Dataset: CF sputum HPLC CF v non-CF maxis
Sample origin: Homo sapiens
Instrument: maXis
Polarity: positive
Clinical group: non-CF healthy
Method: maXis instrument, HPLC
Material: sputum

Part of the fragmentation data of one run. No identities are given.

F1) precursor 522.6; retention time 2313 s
	123.0 [86]
	147.0 [63]
	177.1 [129]
	177.1 [86]
	264.3 [63]
	270.3 [63]
	271.3 [79]
	277.2 [83]
	279.3 [66]
	298.3 [156]
	299.3 [109]
	363.9 [99]
	408.5 [119]
	465.7 [66]
	483.2 [73]
	516.0 [66]
	521.0 [73]
	522.3 [414]
	522.4 [86]
	522.5 [76]
	522.6 [10000]
	522.8 [76]

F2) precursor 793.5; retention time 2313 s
	86.1 [950]
	147.0 [1825]
	164.0 [1483]
	184.1 [4221]
	185.1 [875]
	226.9 [1255]
	367.1 [837]
	409.2 [989]
	430.9 [1255]
	520.5 [875]
	542.5 [1064]
	543.5 [1331]
	551.5 [1103]
	651.5 [1445]
	666.5 [5781]
	667.5 [1179]
	725.6 [10000]
	726.6 [6162]
	727.6 [989]
	756.5 [1445]
	757.5 [1255]
	758.6 [1027]

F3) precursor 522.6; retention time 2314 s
	140.1 [76]
	156.1 [63]
	199.1 [66]
	214.1 [79]
	249.9 [69]
	264.3 [66]
	270.3 [142]
	287.1 [73]
	298.3 [106]
	317.2 [66]
	348.8 [66]
	352.8 [73]
	381.2 [79]
	439.7 [73]
	443.2 [76]
	474.1 [66]
	482.3 [63]
	522.3 [678]
	522.4 [119]
	522.6 [10000]
	522.7 [79]
	522.8 [66]

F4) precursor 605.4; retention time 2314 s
	173.1 [268]
	196.0 [255]
	197.0 [255]
	201.0 [241]
	227.0 [831]
	266.0 [443]
	267.0 [268]
	283.3 [255]
	285.0 [335]
	299.1 [282]
	336.9 [241]
	595.3 [322]
	602.5 [188]
	603.4 [402]
	605.3 [255]
	605.4 [10000]
	605.6 [429]

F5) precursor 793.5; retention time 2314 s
	135.7 [786]
	147.0 [1322]
	184.0 [857]
	184.1 [8037]
	226.9 [2000]
	362.9 [1285]
	430.9 [1285]
	451.2 [822]
	478.3 [857]
	542.5 [1214]
	551.5 [1071]
	657.5 [857]
	666.5 [2856]
	667.5 [1643]
	668.5 [1143]
	697.4 [857]
	697.5 [1750]
	725.6 [10000]
	726.6 [6748]
	727.6 [1357]
	756.5 [893]
	757.6 [1750]

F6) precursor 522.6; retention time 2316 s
	135.0 [67]
	164.0 [67]
	177.1 [166]
	178.1 [67]
	184.9 [74]
	209.1 [99]
	223.1 [74]
	256.1 [81]
	270.3 [194]
	271.3 [99]
	284.3 [67]
	296.3 [120]
	298.3 [130]
	299.4 [123]
	309.2 [67]
	315.2 [67]
	339.3 [78]
	508.9 [85]
	522.3 [486]
	522.6 [10000]
	522.7 [116]
	522.8 [81]

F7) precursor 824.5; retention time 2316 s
	147.0 [1556]
	184.1 [4602]
	226.9 [1126]
	294.9 [960]
	362.9 [994]
	430.9 [1259]
	441.2 [828]
	498.9 [729]
	573.5 [828]
	667.5 [729]
	697.5 [2517]
	698.5 [1159]
	725.5 [1192]
	727.6 [828]
	756.6 [10000]
	757.1 [729]
	757.6 [5068]
	758.5 [1589]
	760.6 [927]
	782.6 [1259]
	822.5 [994]
	824.6 [729]

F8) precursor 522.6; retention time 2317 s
	121.0 [77]
	177.1 [73]
	252.3 [77]
	253.3 [96]
	268.3 [80]
	270.3 [241]
	298.3 [77]
	310.9 [77]
	316.2 [80]
	351.2 [73]
	440.2 [84]
	458.3 [73]
	514.8 [57]
	520.4 [80]
	520.6 [84]
	521.0 [61]
	522.2 [80]
	522.3 [529]
	522.6 [10000]
	522.7 [291]
	522.7 [176]
	522.8 [92]

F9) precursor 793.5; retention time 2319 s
	147.0 [2634]
	184.1 [4358]
	197.1 [811]
	227.0 [2771]
	341.3 [845]
	353.0 [811]
	362.5 [912]
	362.9 [1453]
	384.2 [811]
	430.9 [811]
	542.5 [845]
	651.5 [811]
	666.5 [4258]
	667.5 [2061]
	697.5 [1149]
	698.5 [878]
	725.6 [10000]
	726.6 [2905]
	727.6 [1115]
	728.5 [946]
	756.5 [2196]
	757.5 [1588]

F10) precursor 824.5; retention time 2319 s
	98.2 [876]
	147.0 [2810]
	184.1 [2664]
	226.9 [1313]
	362.9 [2153]
	495.3 [839]
	551.5 [767]
	566.9 [803]
	573.5 [1898]
	574.5 [1058]
	697.5 [1970]
	698.5 [1606]
	725.5 [2737]
	738.5 [949]
	756.5 [10000]
	756.7 [839]
	757.5 [4670]
	758.5 [1898]
	762.5 [803]
	763.7 [839]
	782.5 [1241]
	805.6 [803]

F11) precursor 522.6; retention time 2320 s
	171.1 [90]
	178.1 [99]
	186.0 [132]
	189.0 [90]
	270.3 [109]
	276.1 [99]
	298.3 [109]
	299.3 [85]
	316.2 [95]
	321.2 [118]
	506.4 [90]
	518.2 [95]
	520.3 [90]
	520.4 [90]
	520.6 [118]
	522.2 [80]
	522.3 [449]
	522.6 [10000]
	522.7 [269]
	522.7 [80]

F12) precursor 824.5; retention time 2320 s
	110.0 [920]
	146.7 [728]
	147.0 [1379]
	184.1 [5898]
	226.9 [1149]
	362.9 [728]
	420.9 [728]
	500.3 [728]
	542.5 [728]
	573.5 [881]
	666.5 [996]
	697.5 [4675]
	698.5 [1302]
	699.5 [728]
	724.4 [804]
	725.5 [2031]
	726.6 [1686]
	727.5 [728]
	756.5 [10000]
	757.6 [6094]
	758.6 [1571]
	822.6 [881]

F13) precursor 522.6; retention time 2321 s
	112.0 [120]
	177.1 [191]
	243.1 [104]
	253.9 [115]
	270.3 [115]
	298.3 [197]
	343.2 [109]
	399.2 [104]
	417.3 [104]
	478.0 [104]
	509.5 [109]
	518.5 [104]
	520.3 [120]
	521.1 [104]
	522.2 [82]
	522.2 [197]
	522.3 [437]
	522.5 [71]
	522.6 [10000]
	522.8 [98]
	522.8 [77]

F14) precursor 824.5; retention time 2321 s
	147.0 [672]
	184.1 [1720]
	185.1 [538]
	217.9 [591]
	227.0 [1102]
	242.9 [618]
	362.9 [538]
	368.9 [538]
	376.0 [645]
	403.3 [726]
	430.9 [887]
	666.5 [995]
	697.5 [1774]
	698.5 [860]
	699.5 [914]
	725.5 [941]
	756.5 [10000]
	756.6 [591]
	757.6 [3845]
	758.3 [645]
	758.5 [1290]
	808.6 [645]

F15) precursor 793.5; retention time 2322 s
	111.1 [1025]
	147.0 [901]
	159.0 [861]
	164.0 [861]
	184.1 [7500]
	185.1 [984]
	223.8 [1025]
	226.9 [1885]
	430.9 [1188]
	542.5 [1229]
	543.5 [1681]
	573.5 [1188]
	652.6 [901]
	666.5 [8770]
	666.6 [1025]
	667.5 [2336]
	725.6 [10000]
	726.6 [8608]
	734.6 [901]
	756.6 [2377]
	757.5 [1107]
	793.5 [984]

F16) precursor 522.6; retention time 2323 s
	141.4 [150]
	177.1 [144]
	186.1 [119]
	252.9 [138]
	264.3 [113]
	267.3 [119]
	271.3 [113]
	298.3 [194]
	317.2 [125]
	436.3 [100]
	519.4 [106]
	520.0 [144]
	520.6 [132]
	521.0 [94]
	522.2 [81]
	522.3 [620]
	522.6 [10000]
	522.9 [81]

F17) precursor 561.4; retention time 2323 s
	109.1 [267]
	127.1 [245]
	139.7 [224]
	147.0 [448]
	227.0 [171]
	309.2 [235]
	310.9 [224]
	347.4 [224]
	537.9 [224]
	558.3 [202]
	559.3 [171]
	559.4 [352]
	559.5 [181]
	561.0 [202]
	561.4 [10000]
	561.6 [331]

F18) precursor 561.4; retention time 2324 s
	147.0 [367]
	159.0 [375]
	160.0 [167]
	209.1 [311]
	227.0 [303]
	229.0 [152]
	261.2 [175]
	267.2 [167]
	287.2 [199]
	292.2 [152]
	323.2 [152]
	328.2 [175]
	357.0 [167]
	559.4 [303]
	561.2 [128]
	561.4 [10000]

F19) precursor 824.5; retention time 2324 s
	147.0 [2186]
	158.9 [683]
	184.1 [2103]
	226.9 [629]
	269.0 [519]
	271.0 [519]
	294.9 [519]
	362.9 [792]
	397.1 [574]
	472.9 [574]
	477.0 [547]
	501.3 [710]
	575.5 [629]
	634.9 [574]
	697.5 [1503]
	698.5 [629]
	725.5 [956]
	726.6 [1311]
	756.5 [10000]
	757.5 [4070]
	758.6 [1066]
	759.5 [1011]

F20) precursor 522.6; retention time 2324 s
	168.0 [150]
	193.1 [150]
	207.0 [157]
	270.3 [150]
	271.0 [150]
	298.4 [150]
	453.8 [150]
	485.5 [150]
	504.4 [150]
	519.7 [157]
	519.8 [142]
	520.3 [165]
	520.6 [202]
	522.2 [120]
	522.3 [989]
	522.6 [10000]
	522.7 [180]

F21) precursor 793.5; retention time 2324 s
	104.1 [688]
	147.0 [2120]
	164.0 [1031]
	184.1 [6333]
	185.1 [688]
	203.2 [630]
	227.0 [974]
	362.9 [802]
	430.9 [717]
	431.9 [688]
	528.9 [659]
	573.5 [688]
	666.5 [5103]
	667.5 [1146]
	668.5 [859]
	697.5 [888]
	698.5 [917]
	725.6 [10000]
	726.6 [3267]
	727.6 [1633]
	749.5 [659]
	756.6 [1776]

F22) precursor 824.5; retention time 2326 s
	117.1 [647]
	147.0 [2103]
	184.1 [1100]
	185.1 [647]
	226.9 [842]
	287.2 [679]
	294.9 [712]
	362.9 [939]
	430.9 [1036]
	441.2 [745]
	489.4 [809]
	551.5 [745]
	573.5 [939]
	697.5 [1489]
	698.5 [712]
	725.6 [1586]
	726.5 [712]
	728.6 [712]
	756.5 [10000]
	757.6 [2686]
	758.6 [1230]
	824.5 [679]

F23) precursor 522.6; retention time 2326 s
	123.0 [170]
	177.1 [154]
	201.0 [218]
	252.3 [178]
	270.3 [218]
	298.3 [154]
	299.3 [113]
	461.2 [162]
	519.4 [162]
	520.6 [251]
	522.2 [162]
	522.3 [1043]
	522.6 [10000]
	522.8 [210]

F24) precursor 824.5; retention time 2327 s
	65.7 [746]
	147.0 [933]
	184.1 [3582]
	227.0 [970]
	273.2 [933]
	321.2 [709]
	500.3 [933]
	551.5 [1119]
	573.5 [1567]
	574.5 [1829]
	666.5 [970]
	697.5 [3730]
	698.5 [1865]
	699.5 [858]
	725.5 [784]
	726.6 [2426]
	754.5 [858]
	756.5 [10000]
	757.5 [7500]
	758.5 [1082]
	783.6 [895]
	822.6 [933]

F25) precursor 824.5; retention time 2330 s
	147.0 [1843]
	157.2 [665]
	165.0 [786]
	184.1 [2900]
	185.1 [665]
	227.0 [1602]
	255.2 [604]
	362.9 [604]
	420.9 [634]
	430.9 [876]
	472.9 [876]
	551.5 [1027]
	573.5 [1420]
	573.5 [665]
	697.5 [2568]
	698.5 [1118]
	725.6 [997]
	726.6 [1843]
	756.5 [10000]
	757.5 [5288]
	758.5 [1299]
	824.6 [755]

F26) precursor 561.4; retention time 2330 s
	103.0 [352]
	147.0 [338]
	159.0 [379]
	215.1 [325]
	226.9 [514]
	281.1 [257]
	461.8 [271]
	502.2 [284]
	544.5 [352]
	559.3 [284]
	559.8 [298]
	561.3 [298]
	561.4 [10000]
	561.8 [284]

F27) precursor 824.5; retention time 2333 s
	125.0 [656]
	147.0 [3000]
	177.1 [656]
	184.1 [3562]
	277.1 [594]
	501.3 [1000]
	526.3 [594]
	540.9 [625]
	572.5 [625]
	573.5 [594]
	574.5 [656]
	623.5 [625]
	697.5 [1375]
	698.5 [1094]
	723.5 [656]
	725.5 [1375]
	751.5 [656]
	755.9 [750]
	756.5 [10000]
	757.6 [5439]
	758.6 [1625]
	824.6 [750]

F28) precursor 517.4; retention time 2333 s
	121.1 [139]
	166.0 [153]
	177.1 [139]
	184.1 [146]
	392.9 [153]
	492.8 [183]
	517.4 [10000]

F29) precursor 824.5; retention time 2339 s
	121.0 [771]
	184.1 [2778]
	185.1 [1296]
	227.0 [1019]
	362.9 [617]
	444.3 [679]
	573.5 [1080]
	606.9 [617]
	625.5 [617]
	697.5 [1759]
	698.5 [1420]
	699.5 [1512]
	725.5 [771]
	726.6 [833]
	738.1 [895]
	756.5 [10000]
	756.7 [679]
	757.6 [3735]
	758.5 [1389]
	759.6 [803]
	770.5 [617]
	824.6 [648]

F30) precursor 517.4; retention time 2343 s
	147.0 [249]
	177.1 [249]
	227.0 [238]
	254.2 [260]
	264.3 [283]
	271.1 [226]
	307.1 [260]
	324.1 [215]
	514.4 [215]
	515.3 [396]
	515.4 [192]
	515.4 [249]
	517.4 [10000]

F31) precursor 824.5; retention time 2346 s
	48.9 [1324]
	147.0 [1837]
	165.2 [854]
	184.1 [4016]
	185.1 [940]
	227.0 [769]
	410.3 [854]
	430.9 [1324]
	434.9 [1111]
	510.5 [897]
	545.3 [812]
	551.5 [769]
	573.5 [1196]
	666.5 [726]
	697.5 [5127]
	698.5 [1239]
	725.5 [2008]
	756.6 [10000]
	757.6 [5215]
	758.6 [2649]
	759.6 [1111]
	824.6 [769]

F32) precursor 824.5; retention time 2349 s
	125.1 [857]
	147.0 [1071]
	164.0 [786]
	184.1 [4392]
	185.1 [786]
	195.1 [822]
	226.9 [750]
	297.1 [714]
	311.3 [786]
	498.9 [714]
	697.5 [2856]
	698.5 [1322]
	725.5 [1929]
	726.6 [786]
	727.6 [857]
	756.5 [10000]
	757.6 [4214]
	758.6 [1465]
	759.6 [750]
	784.6 [893]
	822.6 [1322]
	822.6 [750]

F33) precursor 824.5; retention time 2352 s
	91.2 [619]
	123.1 [717]
	147.0 [1466]
	164.0 [684]
	184.1 [2313]
	216.9 [684]
	227.0 [1661]
	362.9 [651]
	430.9 [749]
	504.2 [717]
	523.3 [717]
	573.5 [1075]
	697.5 [2542]
	698.5 [1597]
	725.5 [847]
	726.5 [684]
	727.6 [651]
	756.0 [717]
	756.5 [10000]
	757.5 [5796]
	758.6 [1238]
	824.5 [749]

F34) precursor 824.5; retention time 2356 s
	147.0 [2766]
	184.1 [1844]
	265.1 [993]
	363.9 [745]
	479.3 [780]
	500.3 [603]
	542.6 [780]
	573.5 [1383]
	574.5 [567]
	666.5 [1028]
	697.5 [1454]
	697.5 [886]
	698.5 [1383]
	726.5 [532]
	754.6 [780]
	756.6 [10000]
	757.6 [6665]
	757.9 [993]
	758.6 [1383]
	759.6 [993]
	763.5 [674]
	822.6 [567]

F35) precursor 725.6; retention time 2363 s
	128.1 [325]
	147.0 [1852]
	183.9 [300]
	184.1 [1865]
	267.1 [313]
	354.9 [300]
	502.5 [475]
	520.5 [764]
	521.5 [363]
	523.5 [450]
	542.5 [7549]
	543.5 [3103]
	544.5 [413]
	666.5 [10000]
	667.5 [3879]
	668.5 [1051]
	669.5 [475]
	685.4 [388]
	721.3 [939]
	722.3 [3154]
	723.3 [1427]
	725.6 [5142]

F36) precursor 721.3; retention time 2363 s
	54.1 [502]
	109.1 [390]
	147.0 [669]
	159.0 [409]
	177.1 [911]
	184.1 [1263]
	185.1 [465]
	242.9 [465]
	247.3 [390]
	263.2 [390]
	337.3 [390]
	448.3 [390]
	520.5 [446]
	542.5 [4907]
	543.5 [911]
	577.5 [558]
	599.3 [428]
	666.5 [6523]
	667.5 [2397]
	698.4 [409]
	721.2 [428]
	721.3 [10000]

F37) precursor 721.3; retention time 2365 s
	123.1 [417]
	147.0 [933]
	155.0 [555]
	177.1 [793]
	178.1 [456]
	184.1 [1171]
	226.9 [456]
	280.3 [397]
	288.2 [417]
	337.3 [1131]
	384.0 [397]
	397.3 [397]
	399.2 [456]
	400.8 [536]
	542.5 [4702]
	543.5 [1370]
	551.4 [496]
	600.3 [456]
	656.9 [436]
	666.5 [9185]
	667.5 [1488]
	721.3 [10000]

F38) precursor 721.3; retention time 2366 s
	147.0 [1216]
	149.1 [540]
	164.0 [568]
	169.2 [594]
	178.1 [568]
	184.1 [892]
	187.1 [649]
	216.6 [622]
	244.9 [568]
	301.2 [622]
	356.3 [594]
	360.3 [594]
	395.2 [649]
	397.3 [594]
	520.5 [973]
	542.5 [4946]
	543.5 [2054]
	578.5 [757]
	666.5 [10000]
	667.5 [3379]
	678.4 [594]
	721.3 [9810]

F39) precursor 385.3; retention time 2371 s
	203.0 [541]
	305.2 [656]
	324.3 [370]
	379.6 [570]
	385.3 [10000]

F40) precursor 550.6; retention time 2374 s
	55.3 [152]
	203.7 [152]
	235.1 [159]
	270.2 [304]
	273.2 [175]
	298.3 [159]
	299.4 [152]
	522.0 [167]
	548.5 [99]
	548.6 [114]
	550.4 [121]
	550.5 [152]
	550.6 [10000]

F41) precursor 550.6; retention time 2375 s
	251.1 [151]
	257.3 [130]
	270.2 [171]
	281.2 [151]
	298.3 [151]
	333.3 [144]
	360.2 [151]
	367.2 [130]
	383.8 [130]
	481.3 [130]
	548.5 [254]
	548.6 [281]
	548.8 [130]
	550.6 [10000]
	550.8 [130]

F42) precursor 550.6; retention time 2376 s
	155.1 [116]
	282.1 [100]
	296.3 [100]
	298.3 [174]
	457.6 [121]
	491.9 [116]
	504.6 [126]
	507.4 [116]
	548.6 [100]
	550.4 [100]
	550.5 [79]
	550.6 [10000]

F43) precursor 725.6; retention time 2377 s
	147.0 [2137]
	184.1 [2280]
	185.1 [574]
	227.0 [686]
	363.3 [383]
	430.9 [510]
	502.5 [494]
	520.5 [973]
	521.5 [909]
	538.7 [367]
	542.5 [7622]
	543.5 [3093]
	664.4 [367]
	666.5 [10000]
	667.5 [4849]
	668.5 [1770]
	669.5 [670]
	681.5 [367]
	687.4 [526]
	699.2 [367]
	723.3 [574]
	725.6 [8706]

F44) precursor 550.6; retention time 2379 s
	165.1 [102]
	227.0 [89]
	238.1 [107]
	253.2 [102]
	298.3 [75]
	490.4 [107]
	500.3 [89]
	509.7 [89]
	543.5 [98]
	546.1 [58]
	547.1 [115]
	548.4 [67]
	548.6 [89]
	550.3 [89]
	550.5 [173]
	550.5 [84]
	550.6 [10000]
	550.9 [80]

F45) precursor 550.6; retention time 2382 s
	195.0 [91]
	249.1 [87]
	293.1 [72]
	296.3 [80]
	298.3 [72]
	325.1 [95]
	411.1 [72]
	424.2 [87]
	483.3 [76]
	489.4 [76]
	547.5 [61]
	548.6 [53]
	550.3 [61]
	550.4 [72]
	550.5 [65]
	550.5 [84]
	550.6 [10000]
	550.8 [72]

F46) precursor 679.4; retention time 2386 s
	126.4 [274]
	126.5 [286]
	159.0 [249]
	184.1 [4197]
	185.1 [560]
	226.9 [461]
	301.2 [249]
	311.3 [224]
	312.3 [249]
	677.4 [598]
	677.5 [399]
	677.6 [262]
	679.4 [10000]
	679.5 [299]
	679.8 [274]

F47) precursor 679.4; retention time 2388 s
	125.0 [209]
	159.0 [219]
	184.1 [2252]
	185.1 [480]
	199.1 [198]
	226.9 [188]
	253.1 [209]
	264.3 [271]
	297.3 [240]
	301.2 [229]
	342.0 [209]
	364.3 [198]
	379.2 [271]
	392.4 [198]
	393.3 [250]
	599.1 [198]
	611.3 [198]
	677.5 [177]
	677.7 [198]
	679.4 [10000]

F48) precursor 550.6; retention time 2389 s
	298.3 [150]
	319.1 [90]
	414.3 [94]
	421.3 [82]
	422.3 [94]
	548.6 [64]
	550.4 [94]
	550.6 [10000]
	550.8 [125]

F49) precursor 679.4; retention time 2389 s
	69.5 [237]
	125.0 [237]
	157.1 [311]
	177.1 [262]
	184.0 [274]
	184.1 [2615]
	184.1 [274]
	185.1 [747]
	186.1 [249]
	201.1 [249]
	221.1 [249]
	226.9 [299]
	236.2 [262]
	337.2 [336]
	362.9 [336]
	438.8 [286]
	551.3 [262]
	676.5 [249]
	677.3 [274]
	677.5 [274]
	679.4 [10000]
	679.6 [262]

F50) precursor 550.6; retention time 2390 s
	266.3 [121]
	298.4 [101]
	311.2 [96]
	322.4 [96]
	367.2 [101]
	470.8 [101]
	497.9 [96]
	547.3 [111]
	548.4 [101]
	548.6 [85]
	550.3 [146]
	550.4 [116]
	550.5 [70]
	550.6 [10000]
	550.8 [75]
	551.0 [65]

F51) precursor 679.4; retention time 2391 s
	125.0 [436]
	146.2 [484]
	147.1 [508]
	184.1 [7095]
	185.1 [1381]
	226.9 [436]
	312.3 [533]
	375.3 [484]
	379.2 [339]
	401.2 [460]
	402.2 [460]
	521.4 [484]
	677.4 [654]
	677.6 [460]
	679.4 [10000]

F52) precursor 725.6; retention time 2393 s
	125.0 [407]
	147.0 [1743]
	184.1 [1841]
	227.0 [635]
	271.2 [391]
	273.1 [424]
	394.3 [374]
	397.3 [391]
	520.5 [554]
	542.5 [4983]
	542.7 [358]
	543.5 [3093]
	544.5 [749]
	665.6 [424]
	666.4 [358]
	666.5 [10000]
	667.5 [4038]
	668.5 [1515]
	669.5 [424]
	685.4 [521]
	686.4 [651]
	725.6 [6138]

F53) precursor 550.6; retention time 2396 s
	251.1 [167]
	252.1 [197]
	270.2 [144]
	298.3 [334]
	350.3 [144]
	393.3 [152]
	535.2 [174]
	547.4 [190]
	550.4 [159]
	550.5 [326]
	550.6 [10000]
	550.9 [136]

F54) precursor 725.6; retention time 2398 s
	147.0 [1572]
	157.1 [461]
	164.0 [667]
	184.1 [1213]
	227.0 [461]
	337.3 [581]
	502.5 [479]
	520.5 [547]
	542.5 [6172]
	543.5 [1829]
	544.5 [820]
	551.5 [444]
	573.5 [564]
	584.5 [615]
	638.5 [410]
	666.5 [10000]
	667.5 [5024]
	667.6 [513]
	668.5 [803]
	669.5 [735]
	685.4 [1316]
	725.6 [5967]

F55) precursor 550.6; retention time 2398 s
	119.1 [158]
	126.9 [158]
	129.1 [225]
	141.1 [150]
	226.2 [165]
	285.1 [150]
	377.4 [143]
	419.2 [113]
	448.0 [158]
	462.3 [165]
	484.4 [143]
	533.7 [143]
	550.3 [105]
	550.5 [128]
	550.6 [10000]
	550.8 [113]

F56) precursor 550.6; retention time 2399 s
	119.1 [336]
	195.1 [177]
	271.3 [186]
	281.9 [203]
	345.2 [177]
	419.2 [274]
	420.2 [177]
	518.6 [168]
	538.3 [212]
	542.0 [247]
	546.3 [168]
	547.4 [115]
	548.1 [141]
	548.4 [141]
	548.6 [115]
	550.6 [10000]

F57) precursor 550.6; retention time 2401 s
	121.0 [204]
	212.0 [170]
	263.1 [161]
	298.3 [127]
	299.3 [153]
	401.1 [178]
	418.3 [221]
	419.2 [178]
	421.2 [170]
	452.4 [187]
	550.6 [10000]

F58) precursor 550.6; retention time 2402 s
	119.1 [204]
	129.0 [266]
	133.1 [215]
	263.1 [133]
	270.2 [204]
	298.3 [215]
	299.3 [204]
	325.1 [266]
	345.2 [204]
	383.3 [204]
	419.2 [440]
	419.3 [215]
	420.2 [204]
	468.3 [194]
	536.2 [194]
	546.9 [215]
	548.6 [184]
	550.5 [194]
	550.6 [10000]
	550.7 [143]

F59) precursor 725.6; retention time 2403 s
	147.0 [1666]
	148.0 [525]
	155.0 [502]
	184.1 [3264]
	227.0 [867]
	253.0 [594]
	287.2 [525]
	339.3 [936]
	388.2 [525]
	397.3 [594]
	520.5 [662]
	525.5 [548]
	542.5 [5981]
	543.5 [2421]
	544.5 [1278]
	583.5 [822]
	666.5 [10000]
	666.7 [936]
	667.5 [7808]
	668.5 [2169]
	686.4 [571]
	725.6 [7832]

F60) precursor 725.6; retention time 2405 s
	121.0 [439]
	122.9 [439]
	147.0 [1755]
	155.2 [421]
	164.0 [622]
	184.1 [1407]
	195.1 [421]
	206.0 [731]
	217.6 [421]
	227.0 [878]
	351.2 [421]
	362.9 [658]
	542.5 [5776]
	543.5 [3911]
	544.5 [859]
	583.5 [439]
	666.5 [10000]
	666.6 [421]
	667.5 [4697]
	668.5 [658]
	685.4 [1024]
	725.6 [5083]

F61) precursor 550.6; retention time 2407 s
	119.1 [468]
	226.9 [275]
	253.1 [316]
	298.3 [261]
	298.4 [330]
	419.2 [867]
	420.2 [234]
	425.7 [316]
	430.6 [275]
	505.5 [289]
	547.3 [303]
	550.6 [10000]

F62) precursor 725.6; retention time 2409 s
	74.4 [417]
	147.0 [1757]
	164.0 [417]
	165.0 [452]
	184.1 [1860]
	226.9 [1026]
	359.3 [452]
	449.4 [470]
	521.5 [678]
	542.5 [7637]
	543.5 [2313]
	543.5 [678]
	544.5 [731]
	573.5 [487]
	666.5 [10000]
	666.6 [504]
	667.5 [3999]
	668.5 [1183]
	669.1 [435]
	669.5 [870]
	686.4 [522]
	725.6 [5581]

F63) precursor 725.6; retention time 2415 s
	104.1 [606]
	107.1 [340]
	120.3 [340]
	135.1 [355]
	147.0 [2190]
	164.0 [666]
	184.1 [1479]
	206.1 [399]
	227.0 [503]
	238.6 [370]
	521.5 [459]
	542.5 [6626]
	543.5 [1879]
	543.8 [414]
	544.5 [725]
	665.5 [429]
	666.5 [10000]
	667.5 [3389]
	668.5 [681]
	669.5 [503]
	685.4 [695]
	725.5 [3921]
